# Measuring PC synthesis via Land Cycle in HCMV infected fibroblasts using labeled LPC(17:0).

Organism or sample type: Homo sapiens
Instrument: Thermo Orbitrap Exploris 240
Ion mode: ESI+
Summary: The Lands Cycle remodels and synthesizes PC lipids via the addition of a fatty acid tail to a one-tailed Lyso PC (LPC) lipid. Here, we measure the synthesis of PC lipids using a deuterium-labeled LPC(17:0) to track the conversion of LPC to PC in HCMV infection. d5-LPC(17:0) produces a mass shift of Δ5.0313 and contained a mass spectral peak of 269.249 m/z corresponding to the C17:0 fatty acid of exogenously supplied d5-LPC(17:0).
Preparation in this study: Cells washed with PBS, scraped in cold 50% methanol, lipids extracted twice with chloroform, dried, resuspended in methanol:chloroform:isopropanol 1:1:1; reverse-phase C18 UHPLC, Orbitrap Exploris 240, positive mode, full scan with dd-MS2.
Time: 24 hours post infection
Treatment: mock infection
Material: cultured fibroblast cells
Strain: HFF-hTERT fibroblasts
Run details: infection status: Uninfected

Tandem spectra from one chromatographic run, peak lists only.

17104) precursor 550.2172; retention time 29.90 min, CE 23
No.  ProductMz  Height
1  70.0940  529
2  155.0772  599
3  202.0889  999
4  311.8779  530
5  349.6639  711

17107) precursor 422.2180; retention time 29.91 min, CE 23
No.  ProductMz  Height
1  285.1378  976
2  349.9350  999
3  359.4224  905
4  401.1545  947

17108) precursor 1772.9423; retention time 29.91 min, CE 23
No.  ProductMz  Height
1  163.6821  804
2  166.6350  899
3  186.4741  999
4  235.9760  810
5  298.8182  796
6  1031.1707  892

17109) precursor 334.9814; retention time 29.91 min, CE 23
No.  ProductMz  Height
1  62.9332  838
2  77.8907  665
3  100.0541  838
4  124.9806  736
5  205.0232  999
6  213.9967  763
7  302.9632  865

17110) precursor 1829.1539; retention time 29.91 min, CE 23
No.  ProductMz  Height
1  181.6664  888
2  229.4072  759
3  241.0597  874
4  274.4112  841
5  295.4606  820
6  304.3806  712
7  336.2418  868
8  702.5414  976
9  724.5914  930
10  827.2617  868
11  1014.6342  918
12  1504.5735  999

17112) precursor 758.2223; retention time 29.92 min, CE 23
No.  ProductMz  Height
1  149.0450  109
2  167.0553  87
3  221.0844  119
4  225.0439  96
5  239.0951  128
6  281.0512  231
7  295.1030  58
8  299.0617  999
9  341.0179  94
10  355.0695  432
11  359.0277  324
12  415.0362  380
13  429.0881  553
14  503.1072  578

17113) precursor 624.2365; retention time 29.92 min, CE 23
No.  ProductMz  Height
1  145.8311  841
2  172.2082  820
3  239.0944  972
4  322.1574  882
5  452.4476  983
6  563.1512  999
7  570.1387  883

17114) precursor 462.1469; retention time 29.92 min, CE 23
No.  ProductMz  Height
1  71.9240  825
2  101.8696  827
3  112.9455  902
4  144.8511  999
5  346.8048  831
6  365.8904  914
7  410.1410  931

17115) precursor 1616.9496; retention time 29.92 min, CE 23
No.  ProductMz  Height
1  256.1911  976
2  333.7361  998
3  410.2382  996
4  426.4637  917
5  540.3151  938
6  837.5845  999

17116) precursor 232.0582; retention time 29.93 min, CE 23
No.  ProductMz  Height
1  52.9243  214
2  128.0214  259
3  147.9588  233
4  198.9604  241
5  232.0581  999

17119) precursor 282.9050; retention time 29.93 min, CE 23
No.  ProductMz  Height
1  52.0564  999
2  52.8938  752
3  95.9862  766
4  191.1997  949
5  208.1022  994
6  246.7939  983

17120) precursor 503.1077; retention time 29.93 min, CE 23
No.  ProductMz  Height
1  58.9357  234
2  65.8944  244
3  130.9587  252
4  157.8581  245
5  219.9126  254
6  236.2202  236
7  281.0522  422
8  299.0626  999
9  389.0857  252
10  415.0363  929
11  452.8828  287
12  474.0102  303

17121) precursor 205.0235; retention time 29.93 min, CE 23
No.  ProductMz  Height
1  59.8873  88
2  88.9782  86
3  205.0235  999

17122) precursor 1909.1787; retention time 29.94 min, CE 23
No.  ProductMz  Height
1  212.9870  999
2  232.7777  852
3  249.0188  871
4  266.9383  817
5  307.0111  896
6  317.3854  842

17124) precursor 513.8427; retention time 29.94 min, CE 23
No.  ProductMz  Height
1  81.8652  779
2  87.5923  860
3  115.5656  788
4  121.1847  844
5  191.6417  905
6  205.8437  999
7  212.1519  744
8  216.7184  810
9  224.3463  730
10  237.5949  756

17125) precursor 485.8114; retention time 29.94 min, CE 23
No.  ProductMz  Height
1  68.0538  914
2  166.9099  807
3  368.0972  972
4  460.4571  999

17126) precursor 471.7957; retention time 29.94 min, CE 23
No.  ProductMz  Height
1  247.0219  908
2  247.1670  999
3  345.3588  915
4  461.2538  946

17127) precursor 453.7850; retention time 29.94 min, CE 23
No.  ProductMz  Height
1  72.9977  219
2  203.0851  999
3  221.1987  240

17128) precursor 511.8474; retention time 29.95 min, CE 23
No.  ProductMz  Height
1  61.9345  878
2  294.9897  979
3  384.3211  999
4  407.0263  775
5  423.0636  808
6  509.5309  888

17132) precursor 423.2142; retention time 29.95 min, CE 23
No.  ProductMz  Height
1  70.0412  95
2  76.1101  75
3  148.0336  83
4  423.2141  999

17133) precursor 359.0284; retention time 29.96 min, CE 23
No.  ProductMz  Height
1  72.0123  995
2  198.8551  999
3  295.2831  942
4  349.0062  935

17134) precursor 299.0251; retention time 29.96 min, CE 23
No.  ProductMz  Height
1  63.9911  743
2  75.0416  763
3  105.9902  999
4  110.9551  868
5  149.1770  751
6  282.8362  734

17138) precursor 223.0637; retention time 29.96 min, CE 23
No.  ProductMz  Height
1  93.9075  196
2  113.9622  166
3  223.0640  999

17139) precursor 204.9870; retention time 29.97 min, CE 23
No.  ProductMz  Height
1  88.9781  275
2  98.8615  105
3  108.0144  97
4  111.8694  127
5  115.1556  98
6  127.0054  101
7  170.9525  102
8  184.1530  96
9  204.9866  999

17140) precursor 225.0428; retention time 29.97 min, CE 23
No.  ProductMz  Height
1  78.8718  284
2  94.9800  282
3  225.0430  999

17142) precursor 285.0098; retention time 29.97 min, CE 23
No.  ProductMz  Height
1  54.1330  803
2  61.7917  870
3  63.8568  948
4  93.5331  892
5  94.5621  758
6  98.4673  912
7  216.6766  834
8  228.1320  999
9  249.3899  941
10  274.5391  838

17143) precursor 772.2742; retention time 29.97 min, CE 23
No.  ProductMz  Height
1  133.9603  969
2  151.0382  825
3  184.7954  859
4  239.0943  891
5  271.1258  999
6  280.8004  894
7  425.2132  925
8  432.5242  814
9  459.8254  844
10  459.8703  927
11  537.1978  918

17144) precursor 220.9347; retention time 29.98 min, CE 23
No.  ProductMz  Height
1  90.9767  999

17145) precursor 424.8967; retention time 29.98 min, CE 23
No.  ProductMz  Height
1  55.7598  879
2  67.2011  999
3  77.8059  937
4  82.6147  916
5  89.4846  940
6  91.8002  823
7  152.5956  844
8  157.6976  978
9  390.5958  901

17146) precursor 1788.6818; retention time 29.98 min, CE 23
No.  ProductMz  Height
1  153.6799  892
2  170.0087  830
3  218.1591  826
4  224.1745  769
5  550.9017  999
6  575.2071  868
7  1482.6119  930
